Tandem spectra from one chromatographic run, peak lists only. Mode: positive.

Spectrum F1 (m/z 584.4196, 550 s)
|mass|I|
|:-:|:-:|
|129.080|348|
|173.133|503|
|181.102|348|
|220.081|1000|
|336.236|413|
|339.199|419|
|352.236|381|
|366.244|968|
|368.694|368|
|398.224|497|

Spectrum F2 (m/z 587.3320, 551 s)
|mass|I|
|:-:|:-:|
|133.104|57|
|174.091|52|
|188.104|54|
|220.078|209|
|244.081|60|
|336.227|93|
|366.245|261|
|367.244|47|
|585.441|57|
|587.331|1000|

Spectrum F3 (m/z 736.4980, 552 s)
|mass|I|
|:-:|:-:|
|156.146|90|
|191.070|89|
|200.167|154|
|226.959|110|
|238.131|96|
|309.034|75|
|327.235|81|
|732.443|76|
|733.531|95|
|736.492|1000|

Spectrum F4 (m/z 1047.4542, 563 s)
|mass|I|
|:-:|:-:|
|226.955|73|
|456.298|161|
|518.208|128|
|519.220|94|
|520.222|144|
|554.192|740|
|555.195|414|
|556.192|1000|
|557.190|286|
|558.186|168|

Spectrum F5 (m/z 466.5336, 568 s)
|mass|I|
|:-:|:-:|
|68.900|66|
|145.102|62|
|208.120|74|
|242.286|103|
|307.175|64|
|330.248|74|
|374.679|59|
|387.300|56|
|464.331|64|
|466.533|1000|

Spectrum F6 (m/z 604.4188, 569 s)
|mass|I|
|:-:|:-:|
|223.154|19|
|238.142|21|
|253.164|25|
|266.174|19|
|285.152|18|
|370.220|20|
|431.267|24|
|492.295|28|
|601.415|17|
|604.417|1000|

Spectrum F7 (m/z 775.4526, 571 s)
|mass|I|
|:-:|:-:|
|226.951|191|
|302.157|88|
|366.243|112|
|367.243|88|
|368.208|139|
|369.196|77|
|432.197|335|
|453.304|114|
|595.314|84|
|775.451|1000|

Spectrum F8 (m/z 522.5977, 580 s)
|mass|I|
|:-:|:-:|
|195.103|77|
|199.067|97|
|203.926|77|
|229.954|89|
|306.883|79|
|337.855|120|
|453.147|82|
|489.296|79|
|509.492|79|
|522.596|1000|

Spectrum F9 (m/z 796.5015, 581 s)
|mass|I|
|:-:|:-:|
|254.878|77|
|269.334|84|
|402.275|77|
|581.364|103|
|582.357|94|
|607.380|148|
|662.448|100|
|793.492|91|
|794.484|81|
|796.505|1000|

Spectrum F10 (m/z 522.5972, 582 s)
|mass|I|
|:-:|:-:|
|115.071|72|
|186.183|66|
|252.868|105|
|270.317|122|
|273.146|69|
|316.202|69|
|397.055|78|
|467.721|69|
|520.284|89|
|522.593|1000|

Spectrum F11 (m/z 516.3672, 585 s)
|mass|I|
|:-:|:-:|
|96.036|39|
|241.131|35|
|266.173|38|
|327.135|35|
|436.255|32|
|461.233|35|
|472.160|40|
|474.164|35|
|513.363|35|
|516.365|1000|

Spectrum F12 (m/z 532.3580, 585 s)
|mass|I|
|:-:|:-:|
|133.079|73|
|157.957|78|
|320.175|77|
|465.238|120|
|491.779|74|
|521.349|112|
|521.882|99|
|529.379|105|
|529.886|90|
|532.359|1000|

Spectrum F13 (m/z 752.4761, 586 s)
|mass|I|
|:-:|:-:|
|216.140|45|
|217.144|39|
|218.141|35|
|537.341|187|
|538.346|68|
|563.356|190|
|564.360|105|
|749.459|38|
|750.625|33|
|752.476|1000|

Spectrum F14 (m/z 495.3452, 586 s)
|mass|I|
|:-:|:-:|
|228.241|74|
|360.339|88|
|378.813|85|
|395.317|64|
|406.189|86|
|429.288|62|
|479.251|61|
|492.075|73|
|493.321|82|
|495.344|1000|

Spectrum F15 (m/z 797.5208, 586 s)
|mass|I|
|:-:|:-:|
|205.122|64|
|211.108|63|
|226.940|57|
|226.961|67|
|263.116|70|
|355.189|62|
|447.354|69|
|790.241|62|
|793.483|83|
|797.518|1000|

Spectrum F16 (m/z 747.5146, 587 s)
|mass|I|
|:-:|:-:|
|136.057|116|
|160.081|118|
|216.143|1000|
|217.140|231|
|254.120|114|
|263.126|114|
|283.097|107|
|329.245|138|
|367.255|138|
|537.321|306|

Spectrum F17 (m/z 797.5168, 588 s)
|mass|I|
|:-:|:-:|
|184.072|76|
|198.927|85|
|226.951|124|
|688.371|78|
|701.050|87|
|750.967|76|
|785.185|81|
|794.582|136|
|795.609|78|
|797.518|1000|

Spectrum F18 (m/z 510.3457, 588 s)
|mass|I|
|:-:|:-:|
|141.160|62|
|172.173|70|
|201.125|62|
|432.290|74|
|472.175|106|
|473.173|85|
|499.353|100|
|507.388|69|
|508.583|91|
|510.347|1000|

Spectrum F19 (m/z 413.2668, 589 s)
|mass|I|
|:-:|:-:|
|140.143|51|
|164.043|62|
|206.187|53|
|301.213|51|
|329.249|53|
|389.278|56|
|410.255|65|
|410.341|186|
|411.344|105|
|413.268|1000|

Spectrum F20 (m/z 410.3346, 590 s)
|mass|I|
|:-:|:-:|
|100.076|50|
|253.188|48|
|315.015|48|
|315.931|58|
|323.226|70|
|357.839|50|
|358.087|45|
|372.163|66|
|380.776|51|
|410.339|1000|

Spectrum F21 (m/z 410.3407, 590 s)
|mass|I|
|:-:|:-:|
|161.130|14|
|208.258|15|
|248.087|15|
|263.197|18|
|301.130|24|
|317.886|16|
|335.070|17|
|337.351|18|
|372.184|16|
|410.341|1000|

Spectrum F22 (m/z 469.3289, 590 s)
|mass|I|
|:-:|:-:|
|121.112|37|
|129.055|23|
|291.691|24|
|309.126|27|
|363.432|24|
|386.679|24|
|466.534|426|
|466.825|28|
|467.541|225|
|469.330|1000|

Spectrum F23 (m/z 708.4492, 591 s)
|mass|I|
|:-:|:-:|
|217.151|108|
|226.955|143|
|413.272|113|
|461.400|90|
|474.400|87|
|493.313|231|
|494.323|95|
|519.335|321|
|705.460|99|
|708.453|1000|

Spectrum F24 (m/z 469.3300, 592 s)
|mass|I|
|:-:|:-:|
|243.286|21|
|284.804|20|
|327.700|20|
|457.423|20|
|465.951|22|
|466.322|30|
|466.534|240|
|466.820|46|
|467.537|156|
|469.328|1000|

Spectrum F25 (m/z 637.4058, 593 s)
|mass|I|
|:-:|:-:|
|159.084|112|
|219.150|85|
|239.154|84|
|261.166|137|
|291.218|87|
|331.143|90|
|362.928|178|
|409.327|93|
|430.907|87|
|637.406|1000|

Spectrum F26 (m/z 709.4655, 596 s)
|mass|I|
|:-:|:-:|
|173.129|57|
|175.122|43|
|226.948|52|
|280.124|44|
|357.237|56|
|422.759|45|
|537.290|50|
|706.431|54|
|707.433|42|
|709.464|1000|

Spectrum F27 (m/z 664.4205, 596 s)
|mass|I|
|:-:|:-:|
|81.900|119|
|250.103|132|
|274.117|165|
|422.194|115|
|449.284|247|
|475.301|163|
|603.383|149|
|643.256|117|
|661.958|121|
|664.417|1000|

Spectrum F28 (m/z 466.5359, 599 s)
|mass|I|
|:-:|:-:|
|124.077|30|
|240.264|34|
|242.280|46|
|243.272|42|
|260.163|33|
|332.937|37|
|345.206|33|
|396.930|31|
|434.256|31|
|466.533|1000|

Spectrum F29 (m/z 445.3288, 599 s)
|mass|I|
|:-:|:-:|
|169.102|68|
|226.950|68|
|243.946|99|
|264.932|81|
|306.896|79|
|352.193|76|
|370.257|75|
|410.244|68|
|442.368|93|
|445.328|1000|

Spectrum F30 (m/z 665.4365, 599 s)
|mass|I|
|:-:|:-:|
|158.963|30|
|262.866|18|
|277.141|19|
|282.159|18|
|294.951|17|
|406.199|19|
|545.346|19|
|603.389|21|
|661.549|19|
|665.436|1000|

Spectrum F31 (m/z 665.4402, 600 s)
|mass|I|
|:-:|:-:|
|158.963|9|
|346.177|10|
|402.235|7|
|403.238|10|
|643.554|8|
|656.641|7|
|662.471|8|
|662.975|7|
|663.386|9|
|665.440|1000|

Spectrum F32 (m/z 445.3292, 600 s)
|mass|I|
|:-:|:-:|
|149.095|43|
|188.157|39|
|238.267|46|
|243.940|43|
|246.006|37|
|258.232|37|
|307.898|37|
|357.138|37|
|442.734|41|
|445.330|1000|

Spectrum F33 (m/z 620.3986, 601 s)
|mass|I|
|:-:|:-:|
|216.143|19|
|405.263|501|
|406.266|132|
|407.266|17|
|431.279|295|
|432.281|75|
|620.398|1000|

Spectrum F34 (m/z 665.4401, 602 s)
|mass|I|
|:-:|:-:|
|216.143|26|
|218.138|14|
|284.072|14|
|399.251|14|
|473.212|25|
|493.260|18|
|662.338|52|
|663.342|15|
|663.401|22|
|665.440|1000|

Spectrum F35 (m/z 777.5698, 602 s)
|mass|I|
|:-:|:-:|
|252.874|77|
|301.139|91|
|342.031|74|
|393.298|1000|
|410.270|79|
|410.348|169|
|410.479|93|
|413.264|400|
|414.282|140|
|777.569|303|

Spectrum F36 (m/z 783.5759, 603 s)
|mass|I|
|:-:|:-:|
|301.141|64|
|393.298|1000|
|394.301|224|
|395.302|34|
|413.267|498|
|414.269|134|

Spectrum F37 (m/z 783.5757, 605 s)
|mass|I|
|:-:|:-:|
|301.138|55|
|393.296|1000|
|394.299|238|
|395.303|57|
|413.265|554|
|414.268|128|

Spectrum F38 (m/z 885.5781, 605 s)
|mass|I|
|:-:|:-:|
|226.951|32|
|301.145|42|
|413.265|366|
|414.268|85|
|415.271|34|
|494.567|33|
|495.299|1000|
|496.303|364|
|497.308|93|
|885.576|86|

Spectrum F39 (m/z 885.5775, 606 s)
|mass|I|
|:-:|:-:|
|226.955|64|
|301.135|69|
|413.263|329|
|414.267|100|
|494.553|72|
|495.301|1000|
|496.303|324|
|497.305|111|
|591.256|102|
|885.576|59|

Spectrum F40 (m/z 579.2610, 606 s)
|mass|I|
|:-:|:-:|
|361.239|179|
|387.245|201|
|388.258|193|
|452.219|157|
|503.241|443|
|507.267|148|
|535.269|407|
|576.372|654|
|577.372|722|
|579.257|1000|

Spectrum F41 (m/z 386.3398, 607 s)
|mass|I|
|:-:|:-:|
|107.085|98|
|145.050|102|
|149.022|112|
|167.139|104|
|198.192|106|
|242.185|89|
|259.202|91|
|320.292|106|
|384.232|108|
|386.339|1000|

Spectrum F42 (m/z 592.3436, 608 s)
|mass|I|
|:-:|:-:|
|165.092|81|
|184.891|85|
|202.052|80|
|257.193|83|
|306.172|93|
|496.321|88|
|570.349|88|
|589.689|80|
|590.371|83|
|592.343|1000|

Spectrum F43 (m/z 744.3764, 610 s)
|mass|I|
|:-:|:-:|
|189.067|193|
|226.945|184|
|436.355|134|
|468.168|1000|
|469.164|245|
|470.165|418|
|471.169|282|
|541.291|125|
|742.484|130|
|744.373|820|

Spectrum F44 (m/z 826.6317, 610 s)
|mass|I|
|:-:|:-:|
|413.263|168|
|414.269|32|
|414.375|70|
|436.354|1000|
|437.355|201|
|438.362|70|

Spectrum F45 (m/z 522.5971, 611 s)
|mass|I|
|:-:|:-:|
|155.086|70|
|231.130|86|
|270.312|126|
|395.201|84|
|414.285|71|
|433.930|81|
|456.173|79|
|489.332|71|
|519.831|78|
|522.596|1000|

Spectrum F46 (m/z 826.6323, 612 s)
|mass|I|
|:-:|:-:|
|413.269|110|
|414.266|44|
|436.356|1000|
|437.357|241|
|438.360|65|
|823.564|46|

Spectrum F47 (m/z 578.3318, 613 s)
|mass|I|
|:-:|:-:|
|157.064|53|
|184.885|54|
|228.152|70|
|361.236|418|
|362.240|115|
|387.252|116|
|405.206|371|
|406.212|80|
|576.371|423|
|578.331|1000|

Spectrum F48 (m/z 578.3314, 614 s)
|mass|I|
|:-:|:-:|
|103.056|169|
|201.227|117|
|361.238|861|
|362.246|343|
|387.244|243|
|388.259|171|
|405.210|293|
|469.751|113|
|576.369|846|
|578.329|1000|

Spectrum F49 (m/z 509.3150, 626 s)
|mass|I|
|:-:|:-:|
|312.740|87|
|368.423|85|
|371.162|152|
|372.168|92|
|444.876|88|
|470.213|78|
|492.576|83|
|506.321|73|
|507.375|82|
|509.316|1000|

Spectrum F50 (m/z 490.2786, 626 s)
|mass|I|
|:-:|:-:|
|116.055|91|
|130.163|83|
|133.106|86|
|156.141|83|
|196.110|97|
|333.073|107|
|344.206|96|
|414.263|87|
|487.503|86|
|490.280|1000|

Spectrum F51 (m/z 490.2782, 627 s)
|mass|I|
|:-:|:-:|
|113.060|74|
|172.112|116|
|184.947|111|
|216.925|73|
|226.955|78|
|274.803|81|
|425.140|74|
|440.455|96|
|488.386|117|
|490.279|1000|

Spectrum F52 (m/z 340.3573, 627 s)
|mass|I|
|:-:|:-:|
|61.090|63|
|158.956|63|
|183.966|94|
|205.090|71|
|234.196|76|
|257.107|68|
|288.334|61|
|303.307|67|
|338.340|207|
|340.358|1000|

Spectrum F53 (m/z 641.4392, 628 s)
|mass|I|
|:-:|:-:|
|121.008|89|
|263.154|87|
|317.002|109|
|385.196|1000|
|386.203|238|
|511.244|90|
|545.561|92|
|553.323|90|
|607.391|89|
|641.434|993|

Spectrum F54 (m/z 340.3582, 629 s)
|mass|I|
|:-:|:-:|
|113.096|75|
|144.135|54|
|184.173|61|
|199.972|73|
|253.859|77|
|278.733|71|
|279.182|70|
|284.272|59|
|338.340|57|
|340.357|1000|

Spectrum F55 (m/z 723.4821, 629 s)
|mass|I|
|:-:|:-:|
|226.947|155|
|374.342|155|
|468.171|186|
|470.158|168|
|471.181|129|
|685.439|135|
|720.375|304|
|721.461|171|
|721.535|126|
|723.479|1000|

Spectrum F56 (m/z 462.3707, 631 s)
|mass|I|
|:-:|:-:|
|105.066|64|
|146.887|65|
|148.176|61|
|158.966|91|
|212.113|56|
|359.972|66|
|431.285|77|
|460.775|71|
|460.806|54|
|462.370|1000|

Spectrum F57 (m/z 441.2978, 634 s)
|mass|I|
|:-:|:-:|
|123.117|97|
|133.096|105|
|162.910|93|
|184.849|103|
|207.104|111|
|371.166|220|
|405.710|115|
|438.371|171|
|438.447|93|
|441.295|1000|

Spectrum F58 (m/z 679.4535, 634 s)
|mass|I|
|:-:|:-:|
|108.096|83|
|201.170|86|
|217.171|83|
|227.954|83|
|263.125|110|
|290.131|102|
|321.122|89|
|430.429|83|
|676.432|115|
|679.455|1000|

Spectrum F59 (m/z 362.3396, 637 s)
|mass|I|
|:-:|:-:|
|117.067|45|
|155.128|56|
|158.964|157|
|158.986|48|
|178.974|52|
|226.950|77|
|272.114|43|
|285.348|52|
|360.234|64|
|362.338|1000|

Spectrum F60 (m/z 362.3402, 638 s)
|mass|I|
|:-:|:-:|
|139.049|49|
|142.062|38|
|158.964|109|
|169.087|41|
|190.908|43|
|226.953|65|
|351.418|41|
|360.105|40|
|360.238|137|
|362.339|1000|

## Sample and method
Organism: Cyanobacteria
Instrument: maXis
Run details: method: maXis instrument
Project: Cyanobacterial collection Plate31
Keywords: cyanobacteria
MassIVE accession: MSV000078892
